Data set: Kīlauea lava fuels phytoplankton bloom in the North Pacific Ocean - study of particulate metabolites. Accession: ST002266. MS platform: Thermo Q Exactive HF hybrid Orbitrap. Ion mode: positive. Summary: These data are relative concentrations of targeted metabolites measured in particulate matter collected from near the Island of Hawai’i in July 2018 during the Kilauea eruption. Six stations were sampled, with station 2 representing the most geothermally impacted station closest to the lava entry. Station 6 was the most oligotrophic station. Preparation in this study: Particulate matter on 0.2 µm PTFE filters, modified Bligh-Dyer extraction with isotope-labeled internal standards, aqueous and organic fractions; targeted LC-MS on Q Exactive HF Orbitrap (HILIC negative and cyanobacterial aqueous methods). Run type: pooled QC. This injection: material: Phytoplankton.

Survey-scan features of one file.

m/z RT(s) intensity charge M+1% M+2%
101.7687 588 3.8e4 - - -
102.3007 588 3.6e4 - - -
279.2319 589 4.8e4 - - -
297.2425 589 4.0e4 - - -
97.5148 589 3.2e4 - - -
315.2530 589 3.1e4 - - -
111.0205 589 5.4e5 - - -
222.5999 590 5.8e4 - - -
183.9882 590 3.3e4 - - -
291.2530 591 3.2e4 - - -
131.0350 591 4.3e4 - - -
198.0172 591 3.7e4 - - -
183.9883 591 3.7e4 - - -
156.9906 592 1.9e5 - - -
110.5189 592 1.4e5 - - -
280.1908 593 2.1e5 1 19 -
234.1619 593 5.2e4 - - -
188.5634 593 1.8e5 - - -
102.0917 593 9.0e4 - - -
179.1430 593 3.2e4 - - -
102.0416 593 6.8e4 - - -
141.9835 593 5.2e4 - - -
144.9961 593 3.7e4 - - -
94.5462 594 1.1e5 - - -
131.0350 594 4.4e4 - - -
209.1537 594 4.1e4 - - -
267.1719 594 4.0e4 - - -
111.0206 594 5.1e5 - - -
124.5437 594 4.2e5 - - -
133.5301 595 3.2e4 - - -
181.0477 595 1.6e5 - - -
103.9559 595 2.1e5 - - -
188.5634 596 1.7e5 - - -
200.2009 596 8.6e4 - - -
209.0767 596 7.4e4 - - -
183.9885 596 4.2e4 - - -
101.7687 596 3.9e4 - - -
102.3008 596 3.6e4 - - -
101.9800 596 3.4e4 - - -
713.0669 597 3.3e4 - - -
214.9862 597 6.0e4 - - -
95.0496 598 1.5e5 - - -
102.0412 598 7.3e4 - - -
122.5565 598 4.0e4 - - -
144.9947 598 4.0e4 - - -
94.5460 598 1.1e5 - - -
102.0917 598 8.3e4 - - -
111.5222 599 5.6e4 - - -
156.9906 599 1.8e5 - - -
277.1800 599 4.6e4 - - -
295.1905 599 4.1e4 - - -
102.5328 600 3.9e5 1 6 -
102.0273 600 7.4e4 - - -
131.0350 600 3.4e4 - - -
99.0141 600 3.2e4 - - -
111.0235 600 3.3e4 - - -
95.0496 601 1.5e5 - - -
274.0355 601 3.3e4 - - -
222.6005 601 5.8e4 - - -
131.0350 601 3.9e4 - - -
200.9912 601 3.4e4 - - -
315.1955 602 8.5e4 - - -
302.3054 602 2.8e5 1 19 -
124.0413 602 6.7e4 - - -
107.0495 602 3.5e4 - - -
156.9906 603 1.8e5 - - -
188.5634 603 1.5e5 - - -
109.1016 603 3.1e4 - - -
280.1094 604 3.3e4 - - -
107.0607 604 3.2e4 - - -
102.0917 604 7.4e4 - - -
190.0499 605 8.3e4 - - -
149.0234 605 4.9e5 1 10 -
279.1592 605 2.1e5 1 17 -
199.9880 605 5.5e5 - - -
95.0496 605 1.3e5 - - -
167.0338 605 5.2e4 - - -
109.0227 606 5.2e5 1 4 -
220.0788 606 3.5e4 - - -
183.9883 606 3.6e4 - - -
95.0496 606 1.3e5 - - -
94.5460 607 1.3e5 - - -
223.2056 607 7.1e4 - - -
251.2006 607 6.7e4 - - -
183.9883 607 3.9e4 - - -
269.2112 607 3.0e5 1 16 -
181.0478 607 1.7e5 - - -
155.1067 607 9.1e4 - - -
194.0215 607 6.7e4 - - -
213.0183 607 3.2e4 - - -
111.0206 608 5.0e5 - - -
103.9559 608 2.0e5 - - -
209.0767 608 7.8e4 - - -
199.9880 608 6.0e5 - - -
102.0272 608 5.9e4 - - -
102.0426 608 6.4e4 - - -
255.2319 608 3.1e4 - - -
130.5334 609 3.1e5 - - -
102.3008 609 3.5e4 - - -
144.9934 609 4.1e4 - - -
